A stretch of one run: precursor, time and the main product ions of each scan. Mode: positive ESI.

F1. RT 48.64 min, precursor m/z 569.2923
ABUNDANT [>50%]: [457.1696, 401.1070]
LOW ABUNDANCE [<15%]: [345.0444, 513.2322]

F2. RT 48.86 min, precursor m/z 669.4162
ABUNDANT [>50%]: [651.7330, 611.5220]
LESS ABUNDANT [15-50%]: [609.4895]
LOW ABUNDANCE [<15%]: [650.6042, 652.6334, 625.4614, 633.8507, 571.5488, 624.3183, 593.5656, 521.4512, 613.5429, 596.8936, 295.3171, 545.5476, 283.3494, 475.4192, 409.3979, 627.4824, 457.8137, 483.5649, 367.3135, 540.5273, 501.3143, 549.5510, 363.2343, 456.4438, 511.4999]

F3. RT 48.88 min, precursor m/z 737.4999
ABUNDANT [>50%]: [719.5617, 184.0211, 596.6028, 482.3935, 483.4649, 679.6130, 677.5619]
LESS ABUNDANT [15-50%]: [639.5356, 678.6366, 552.6678, 708.3865, 676.5920, 702.5486]
LOW ABUNDANCE [<15%]: [661.5353, 720.4398, 184.9719, 595.4855, 533.8663, 354.3475, 637.6106, 607.4241, 623.6081, 381.2012, 691.7129, 594.1556, 651.4365, 379.3206, 255.0531]

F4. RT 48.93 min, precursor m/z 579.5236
ABUNDANT [>50%]: [579.5203, 265.1892, 266.2003]
LESS ABUNDANT [15-50%]: [239.1541, 240.1660, 322.2826]
LOW ABUNDANCE [<15%]: [504.4890, 248.2066, 561.4933, 247.1559, 321.2370, 267.1741, 135.0030, 149.0657, 137.0034, 295.2092, 151.0438, 150.0327, 122.9968, 165.1387, 241.1713, 323.3573, 222.1568, 505.5844, 123.9896, 120.9787, 166.0598]

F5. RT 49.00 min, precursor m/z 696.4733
ABUNDANT [>50%]: [567.3210, 184.0733, 623.3876, 511.2585]
LESS ABUNDANT [15-50%]: [186.0775, 185.0759, 133.0858, 311.2921, 486.0692, 271.7429, 551.3367, 140.0144, 588.6051, 538.6165, 551.0617, 448.4704, 226.2195, 661.3693, 465.1115, 259.1319, 360.7042, 663.9653, 91.9694]

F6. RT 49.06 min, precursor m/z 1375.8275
ABUNDANT [>50%]: [1230.0565, 864.8535, 1316.2285, 1068.0070, 1326.7646, 903.3207, 882.8380, 1358.8976, 1357.2528]
LESS ABUNDANT [15-50%]: [1356.6151, 1327.5651, 1243.8989, 540.7172, 1135.3062, 1358.2263, 1281.9799, 731.3643, 342.1988, 984.6028, 1240.0603]
LOW ABUNDANCE [<15%]: [912.4780]

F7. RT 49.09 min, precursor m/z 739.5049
ABUNDANT [>50%]: [603.5752, 265.2143]
LESS ABUNDANT [15-50%]: [679.4638, 303.2077, 419.3182, 475.2947, 721.6162, 401.2943, 321.3035, 457.3397, 211.0005, 154.9523, 247.2511, 285.3268]
LOW ABUNDANCE [<15%]: [680.6857, 681.6141, 722.5205, 683.4626, 184.0823, 191.0602, 339.3191, 641.5095, 529.5630, 710.4316, 323.2721, 567.6251, 219.1898, 604.6593]

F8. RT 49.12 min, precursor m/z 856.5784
ABUNDANT [>50%]: [183.9804, 838.7059]
LESS ABUNDANT [15-50%]: [769.5679, 839.7209, 797.7260, 770.6483, 671.7290, 796.5870]
LOW ABUNDANCE [<15%]: [673.6423, 824.9445, 649.6636, 463.2769, 185.0686, 547.5508, 780.6630, 798.8431, 381.2231, 812.5865, 574.5036, 341.3940, 779.7103, 373.3643, 577.4899, 599.4830, 820.3802, 501.3619, 281.0106, 774.5220]

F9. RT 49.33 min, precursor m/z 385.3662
ABUNDANT [>50%]: [367.3475]
LESS ABUNDANT [15-50%]: [313.3620]
LOW ABUNDANCE [<15%]: [368.3158, 255.1624, 327.3635, 311.3364, 253.1518, 325.2525, 237.1128, 175.0825, 269.2307, 338.1491, 205.2518, 163.0371, 299.2520, 323.2340, 369.2310, 123.0183, 267.2477, 167.0711, 227.2431, 282.3049, 329.3385, 193.1296, 283.2374, 207.2401, 341.4150, 349.3194]

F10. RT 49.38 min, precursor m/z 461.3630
ABUNDANT [>50%]: [289.0755, 303.1053, 141.0312, 155.0790]
LESS ABUNDANT [15-50%]: [99.0302, 307.1340, 85.0386, 321.1732, 148.9428]
LOW ABUNDANCE [<15%]: [113.0462, 443.4290, 83.0462, 166.9985, 287.0057, 301.7668, 97.0626, 300.7979, 444.3388, 442.4281]

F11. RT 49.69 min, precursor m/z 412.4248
ABUNDANT [>50%]: [394.3929]
LOW ABUNDANCE [<15%]: [395.3189, 301.2570, 217.8902, 352.3986, 216.9728, 324.9076, 354.3165, 338.3584, 353.3145, 326.2545, 381.2777, 355.3672, 382.4328, 283.1605, 253.1273, 97.1165, 367.2702]

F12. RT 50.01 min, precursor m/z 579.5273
ABUNDANT [>50%]: [266.2356, 265.2565]
LESS ABUNDANT [15-50%]: [239.2077, 322.3089, 240.1964, 323.3538, 321.3268, 561.6224, 504.6082, 267.2826, 247.3049, 248.2303]
LOW ABUNDANCE [<15%]: [281.2956, 135.0023, 505.5699, 137.0572, 151.0748, 123.0299, 149.0838, 163.0815, 165.0763, 241.2507, 177.1962, 166.1123, 238.1929, 522.5793, 282.2699, 121.0172]

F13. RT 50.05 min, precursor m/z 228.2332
ABUNDANT [>50%]: [210.2045, 211.2358, 128.0973]
LESS ABUNDANT [15-50%]: [193.2112, 170.1550, 168.1151, 88.1080]
LOW ABUNDANCE [<15%]: [182.1386, 114.0659, 186.9648, 74.0835, 186.1444, 102.0995, 213.2084, 165.1101, 172.1176, 126.0307, 122.1188, 125.0534, 151.1978, 223.1060, 130.0554, 185.0812, 97.1245, 85.0683, 135.1796, 153.9782, 111.0099]

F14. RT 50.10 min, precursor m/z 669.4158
ABUNDANT [>50%]: [611.4371]
LESS ABUNDANT [15-50%]: [651.6703, 250.2839]
LOW ABUNDANCE [<15%]: [609.2914, 507.6725, 652.6208, 650.7002, 423.4193, 488.6599, 633.5315, 570.4619, 401.4498, 625.6886, 464.5325, 589.8556, 461.4210, 612.0460, 511.3857, 613.5989, 381.8049, 374.3422, 593.7473, 607.9371, 409.4781, 597.6431, 635.8566, 484.4596, 433.5035]

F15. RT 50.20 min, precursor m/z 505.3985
ABUNDANT [>50%]: [487.4977]
LESS ABUNDANT [15-50%]: [488.5032, 447.4417]
LOW ABUNDANCE [<15%]: [497.0697, 486.6669, 459.5236, 469.4972, 446.3411, 425.4260, 445.3759, 433.3967, 419.4803, 394.3884, 269.2684, 477.2568, 379.3223, 151.1019, 451.5237, 411.3558, 405.4699, 460.4256, 333.7348, 249.1996, 449.4983, 409.4402, 203.1452, 235.2067, 282.3018]

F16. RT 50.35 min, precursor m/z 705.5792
ABUNDANT [>50%]: [184.0736]
LESS ABUNDANT [15-50%]: [185.0772]
LOW ABUNDANCE [<15%]: [186.0779, 125.0000]

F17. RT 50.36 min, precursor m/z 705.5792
ABUNDANT [>50%]: [184.0170]
LESS ABUNDANT [15-50%]: [185.0172]
LOW ABUNDANCE [<15%]: [687.7305, 186.0018, 686.6529]

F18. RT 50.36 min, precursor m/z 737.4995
ABUNDANT [>50%]: [184.0734]
LESS ABUNDANT [15-50%]: [639.4404]
LOW ABUNDANCE [<15%]: [185.0770, 327.1749, 125.0000, 661.4424, 299.1443]

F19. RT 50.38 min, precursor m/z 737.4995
ABUNDANT [>50%]: [639.5294, 183.9805]
LESS ABUNDANT [15-50%]: [679.5424]
LOW ABUNDANCE [<15%]: [185.0654, 719.6556, 678.8653, 453.2786, 701.6349, 596.6266, 481.3293, 718.6895, 707.2754, 677.4788, 483.4173, 720.6497, 680.4828, 650.0593, 521.6161, 661.6236, 681.4750, 473.5416, 195.0907]

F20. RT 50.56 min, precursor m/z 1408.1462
ABUNDANT [>50%]: [704.6851, 703.7634, 887.7484]
LESS ABUNDANT [15-50%]: [886.8389, 705.6548, 888.7102]
LOW ABUNDANCE [<15%]: [886.2152, 718.7080, 717.7347, 685.7325, 686.8073, 367.1883, 807.8038]

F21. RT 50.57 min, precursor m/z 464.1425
ABUNDANT [>50%]: [343.0158, 361.0268]
LESS ABUNDANT [15-50%]: [149.0450, 341.0157, 342.0175]
LOW ABUNDANCE [<15%]: [147.0658, 326.9839, 151.0416, 359.0283, 184.0734, 360.0308, 431.0899, 225.0438, 227.0397, 150.0444, 186.0091, 204.1992, 225.0597, 252.7887, 134.1069, 379.3431, 344.7895, 322.7757, 182.8406, 216.9423]

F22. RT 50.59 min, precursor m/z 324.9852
ABUNDANT [>50%]: [307.3430]
LESS ABUNDANT [15-50%]: [265.0335]
LOW ABUNDANCE [<15%]: [123.1137, 283.3064, 267.3005, 289.2948, 213.1330, 251.2680, 197.1666, 266.0272, 145.1815, 95.1043, 253.2363, 245.2629, 205.2059, 269.2480, 241.0426, 225.1919, 191.2063, 280.2768, 227.2140, 189.0917, 247.1484, 209.2321, 163.0816, 157.0739, 220.0201, 219.1897]

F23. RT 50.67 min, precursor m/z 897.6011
ABUNDANT [>50%]: [703.6569, 637.5897]
LESS ABUNDANT [15-50%]: [879.7699, 712.7181, 479.4319, 605.4996, 714.7733, 628.7833, 570.0596, 713.6292, 283.2090, 838.6218, 799.5220, 854.7763]
LOW ABUNDANCE [<15%]: [803.9692, 703.0040, 341.1575, 383.3461, 638.6829, 878.9048, 801.1240, 655.7030, 537.4553, 450.4200, 581.5483, 627.4807, 611.6227, 709.5185]

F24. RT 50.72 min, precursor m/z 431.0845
ABUNDANT [>50%]: [342.9993]
LESS ABUNDANT [15-50%]: [341.0044, 342.0225]
LOW ABUNDANCE [<15%]: [360.9899, 360.0495, 359.0315, 320.9586, 343.8884, 311.3312, 413.4230]

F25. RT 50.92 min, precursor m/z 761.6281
ABUNDANT [>50%]: [183.9517]
LESS ABUNDANT [15-50%]: [185.0077]
LOW ABUNDANCE [<15%]: [576.6214, 743.6716, 702.5022, 663.5289, 703.5910, 577.4943, 505.3857, 718.5110, 575.7571, 620.5169, 744.6125, 506.2939, 497.3124, 725.9302]

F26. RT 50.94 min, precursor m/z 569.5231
ABUNDANT [>50%]: [569.5221, 551.3613]
LESS ABUNDANT [15-50%]: [511.4877]
LOW ABUNDANCE [<15%]: [513.3912, 429.1443, 552.3878, 533.5759, 509.3690, 479.5240, 547.1905, 544.6824, 270.0546, 273.1590, 470.7432, 278.0367, 484.4678, 548.5075, 275.1873, 428.2308, 315.1879, 342.1964, 477.9487, 510.2988, 483.0114, 553.5433, 527.4913, 493.3764, 410.3042]

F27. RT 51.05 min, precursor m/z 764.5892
ABUNDANT [>50%]: [706.6238]
LESS ABUNDANT [15-50%]: [579.5921, 623.5681]
LOW ABUNDANCE [<15%]: [578.6923, 183.9829, 666.5491, 577.5866, 705.6974, 746.7206, 707.4839]

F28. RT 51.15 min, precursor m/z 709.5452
ABUNDANT [>50%]: [184.0736]
LESS ABUNDANT [15-50%]: [185.0772, 186.0780]
LOW ABUNDANCE [<15%]: [187.0815, 125.0000]

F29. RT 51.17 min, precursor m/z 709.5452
ABUNDANT [>50%]: [184.0186]
LESS ABUNDANT [15-50%]: [185.0186, 186.0094]
LOW ABUNDANCE [<15%]: [187.0302]

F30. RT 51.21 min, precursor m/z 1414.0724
ABUNDANT [>50%]: [707.6306, 706.7332]
LESS ABUNDANT [15-50%]: [708.5885]
LOW ABUNDANCE [<15%]: [721.6560, 720.6660, 890.7118, 889.7169, 1354.0773, 722.6340, 1355.0890, 891.7104, 792.7157, 791.6938]

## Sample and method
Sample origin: Homo sapiens
Instrument: LTQ Orbitrap Velos
Treatment: mock infection
Time: 12 hours
Method: lipidomics, positive mode
Material: Calu-3 2B4 cells
Data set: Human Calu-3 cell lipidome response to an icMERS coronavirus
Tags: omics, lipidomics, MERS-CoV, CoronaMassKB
